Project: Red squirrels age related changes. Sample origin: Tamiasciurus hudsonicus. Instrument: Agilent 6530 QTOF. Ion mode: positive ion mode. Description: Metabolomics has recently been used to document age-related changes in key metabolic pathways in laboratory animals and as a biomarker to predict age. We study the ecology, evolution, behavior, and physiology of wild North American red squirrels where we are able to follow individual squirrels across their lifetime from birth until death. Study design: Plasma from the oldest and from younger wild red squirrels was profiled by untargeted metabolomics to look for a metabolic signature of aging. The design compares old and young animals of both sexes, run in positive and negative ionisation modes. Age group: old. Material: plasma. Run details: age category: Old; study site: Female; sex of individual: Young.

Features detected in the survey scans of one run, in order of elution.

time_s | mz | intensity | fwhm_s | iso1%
30 | 99.974 | 3.6e3 | 3 | -
30 | 186.981 | 3.4e3 | 3 | -
31 | 143.960 | 1.0e4 | 3 | -
31 | 184.986 | 8.2e3 | 3 | -
31 | 141.003 | 5.2e3 | 3 | -
31 | 145.956 | 3.4e3 | 4 | -
31 | 128.019 | 3.0e3 | 3 | -
31 | 130.087 | 4.6e3 | 2 | -
32 | 115.087 | 1.1e4 | 2 | -
32 | 147.164 | 5.5e3 | 3 | -
32 | 203.223 | 5.4e3 | 3 | -
32 | 70.066 | 3.6e3 | 2 | -
32 | 64.016 | 3.4e3 | 3 | -
32 | 155.079 | 1.1e4 | 4 | -
32 | 272.944 | 6.1e3 | 3 | -
32 | 408.921 | 4.6e3 | 2 | 24
32 | 169.095 | 3.5e3 | 4 | -
32 | 340.933 | 3.0e3 | 2 | -
32 | 156.079 | 2.5e3 | 2 | -
33 | 177.061 | 1.4e4 | 5 | -
33 | 313.036 | 1.3e4 | 3 | -
33 | 516.998 | 7.0e3 | 3 | -
33 | 245.049 | 5.3e3 | 3 | -
33 | 449.010 | 5.1e3 | 3 | -
33 | 788.945 | 4.0e3 | 3 | -
33 | 327.053 | 4.0e3 | 3 | -
33 | 720.959 | 3.6e3 | 3 | -
33 | 381.022 | 3.4e3 | 3 | -
33 | 608.874 | 3.0e3 | 2 | -
33 | 612.882 | 2.8e3 | 2 | -
33 | 748.855 | 2.6e3 | 2 | -
33 | 804.843 | 1.4e4 | 2 | -
33 | 736.856 | 1.4e4 | 2 | -
33 | 872.829 | 1.3e4 | 3 | -
33 | 940.819 | 1.2e4 | 2 | -
33 | 668.868 | 1.0e4 | 2 | -
33 | 771.350 | 5.2e3 | 2 | -
33 | 676.859 | 4.5e3 | 2 | -
33 | 737.356 | 4.4e3 | 2 | -
33 | 584.983 | 4.3e3 | 3 | -
33 | 805.343 | 4.2e3 | 2 | -
33 | 652.971 | 4.2e3 | 3 | -
33 | 941.316 | 4.0e3 | 2 | -
33 | 703.361 | 3.9e3 | 2 | -
33 | 711.905 | 2.9e3 | 2 | -
34 | 446.887 | 1.4e4 | 3 | -
34 | 378.901 | 1.0e4 | 3 | -
34 | 514.875 | 6.4e3 | 2 | -
34 | 174.938 | 6.0e3 | 3 | -
34 | 718.836 | 5.5e3 | 2 | -
34 | 106.951 | 5.2e3 | 3 | -
34 | 582.862 | 5.1e3 | 2 | -
34 | 310.913 | 4.0e3 | 3 | -
34 | 650.852 | 4.0e3 | 2 | -
34 | 704.866 | 3.4e3 | 2 | -
34 | 244.925 | 3.0e3 | 3 | -
35 | 412.853 | 1.1e4 | 2 | -
35 | 538.798 | 6.9e3 | 2 | -
35 | 284.910 | 6.7e3 | 2 | -
35 | 344.865 | 6.5e3 | 2 | -
35 | 234.894 | 5.1e3 | 2 | -
35 | 400.826 | 8.4e3 | 3 | -
35 | 274.880 | 6.2e3 | 2 | -
35 | 148.935 | 5.7e3 | 3 | -
35 | 200.041 | 5.5e3 | 2 | -
35 | 586.729 | 4.6e3 | 2 | -
35 | 462.779 | 2.8e3 | 2 | -
35 | 830.585 | 2.7e3 | 3 | -
36 | 392.793 | 8.4e3 | 2 | -
36 | 450.752 | 5.5e3 | 2 | -
36 | 518.740 | 4.8e3 | 2 | -
36 | 394.791 | 3.8e3 | 2 | -
36 | 448.754 | 3.6e3 | 2 | -
36 | 222.867 | 3.5e3 | 2 | -
36 | 578.697 | 3.1e3 | 2 | -
36 | 264.851 | 9.8e3 | 2 | -
37 | 780.445 | 5.7e3 | 3 | -
37 | 784.442 | 5.1e3 | 2 | -
37 | 846.586 | 4.8e3 | 2 | -
37 | 844.589 | 4.7e3 | 2 | -
37 | 904.542 | 3.5e3 | 3 | -
37 | 902.545 | 3.5e3 | 3 | -
37 | 848.584 | 2.8e3 | 2 | -
38 | 273.099 | 1.0e4 | 2 | -
38 | 263.058 | 8.1e3 | 3 | -
38 | 220.045 | 8.1e3 | 3 | -
38 | 83.003 | 6.8e3 | 3 | -
38 | 74.042 | 3.0e3 | 3 | -
38 | 498.819 | 2.5e3 | 3 | -
39 | 241.080 | 9.3e3 | 2 | -
39 | 114.046 | 6.5e3 | 3 | -
39 | 253.105 | 5.0e3 | 2 | -
39 | 316.090 | 4.7e3 | 2 | -
39 | 163.038 | 3.6e3 | 3 | -
39 | 320.206 | 8.2e3 | 2 | -
39 | 145.028 | 6.7e3 | 3 | -
39 | 85.011 | 4.6e3 | 3 | -
39 | 127.018 | 4.4e3 | 2 | -
39 | 231.123 | 4.0e3 | 2 | -
39 | 175.036 | 3.7e3 | 3 | -
39 | 97.010 | 2.7e3 | 3 | -
40 | 178.984 | 7.6e3 | 3 | -
40 | 129.045 | 6.8e3 | 2 | -
40 | 150.054 | 3.5e3 | 2 | -
40 | 133.061 | 3.2e3 | 4 | -
41 | 527.147 | 2.7e3 | 3 | -
42 | 162.049 | 7.4e3 | 4 | -
42 | 205.055 | 4.9e3 | 6 | -
42 | 376.923 | 2.9e3 | 4 | -
42 | 305.202 | 2.6e3 | 4 | -
43 | 261.177 | 1.2e4 | 5 | 15
43 | 191.029 | 5.8e3 | 3 | -
43 | 275.171 | 5.7e3 | 4 | -
43 | 383.113 | 1.1e4 | 4 | 15
43 | 132.984 | 8.0e3 | 3 | -
43 | 76.037 | 4.6e3 | 3 | -
43 | 257.153 | 4.5e3 | 4 | -
43 | 193.149 | 4.5e3 | 2 | -
44 | 137.026 | 1.5e4 | 3 | -
44 | 119.013 | 7.0e3 | 3 | -
44 | 132.075 | 6.8e3 | 6 | -
44 | 198.859 | 3.7e3 | 3 | -
44 | 320.965 | 2.5e3 | 4 | -
44 | 178.995 | 2.5e3 | 8 | -
44 | 159.011 | 1.4e4 | 3 | -
44 | 95.007 | 2.5e3 | 5 | -
45 | 162.110 | 1.1e4 | 9 | 10
45 | 258.977 | 3.7e3 | 3 | -
45 | 439.040 | 3.3e3 | 3 | -
45 | 156.073 | 2.6e3 | 6 | -
45 | 316.939 | 2.6e3 | 3 | -
46 | 129.016 | 3.3e3 | 5 | -
46 | 133.090 | 2.5e3 | 5 | -
48 | 157.011 | 2.5e3 | 9 | -
48 | 125.985 | 3.9e3 | 7 | -
51 | 170.040 | 2.9e3 | 5 | -
51 | 146.045 | 2.5e3 | 6 | -
52 | 308.104 | 1.5e4 | 5 | 18
52 | 152.056 | 6.8e3 | 7 | -
52 | 143.566 | 5.5e3 | 5 | -
52 | 173.053 | 4.0e3 | 3 | -
53 | 164.921 | 3.7e3 | 15 | -
53 | 140.067 | 1.4e4 | 7 | -
53 | 142.940 | 4.5e3 | 16 | -
53 | 162.051 | 4.3e3 | 3 | -
53 | 219.022 | 3.6e3 | 10 | -
54 | 55.055 | 1.1e4 | 6 | -
54 | 254.114 | 4.7e3 | 5 | -
54 | 155.039 | 2.5e3 | 5 | -
54 | 146.113 | 4.3e3 | 5 | -
54 | 411.149 | 2.8e3 | 4 | -
55 | 140.032 | 6.2e3 | 6 | -
56 | 74.024 | 5.0e3 | 5 | -
56 | 189.123 | 3.8e3 | 5 | -
56 | 76.040 | 3.6e3 | 7 | -
56 | 245.078 | 3.1e3 | 5 | -
56 | 186.112 | 3.0e3 | 7 | -
56 | 259.095 | 2.5e3 | 2 | -
57 | 84.045 | 1.0e4 | 5 | -
57 | 84.080 | 5.9e3 | 6 | -
57 | 173.043 | 5.9e3 | 5 | -
57 | 134.080 | 3.3e3 | 13 | -
58 | 337.211 | 5.7e3 | 3 | 24
58 | 180.100 | 9.5e3 | 4 | -
58 | 173.045 | 6.6e3 | 7 | -
58 | 315.228 | 4.6e3 | 3 | -
58 | 303.229 | 3.0e3 | 7 | -
59 | 303.227 | 3.2e3 | 4 | -
59 | 205.032 | 1.1e4 | 10 | -
59 | 233.983 | 6.9e3 | 11 | -
59 | 110.013 | 4.3e3 | 12 | -
59 | 102.056 | 3.5e3 | 7 | -
59 | 91.040 | 2.9e3 | 10 | -
60 | 172.042 | 1.1e4 | 18 | -
60 | 166.064 | 6.9e3 | 8 | -
60 | 184.084 | 4.4e3 | 9 | -
60 | 231.098 | 4.1e3 | 3 | -
60 | 56.051 | 4.0e3 | 6 | -
60 | 175.002 | 9.9e3 | 11 | -
60 | 123.045 | 3.2e3 | 4 | -
61 | 95.012 | 4.4e3 | 7 | -
61 | 147.077 | 8.8e3 | 16 | -
61 | 169.039 | 6.6e3 | 4 | -
61 | 157.045 | 2.9e3 | 5 | -
61 | 185.987 | 2.9e3 | 6 | -
62 | 119.017 | 5.4e3 | 6 | -
62 | 161.009 | 2.7e3 | 5 | -
62 | 143.032 | 2.6e3 | 10 | -
62 | 236.999 | 3.5e3 | 7 | -
63 | 116.107 | 1.1e4 | 6 | 16
63 | 318.119 | 8.8e3 | 10 | 21
63 | 147.118 | 6.3e3 | 5 | -
63 | 58.066 | 5.1e3 | 6 | 10
63 | 147.036 | 3.0e3 | 3 | -
65 | 258.120 | 3.4e3 | 6 | -
66 | 138.051 | 7.4e3 | 14 | -
66 | 123.056 | 1.1e4 | 7 | -
67 | 295.067 | 1.3e4 | 12 | 15
67 | 147.006 | 4.4e3 | 5 | -
67 | 229.029 | 2.5e3 | 5 | -
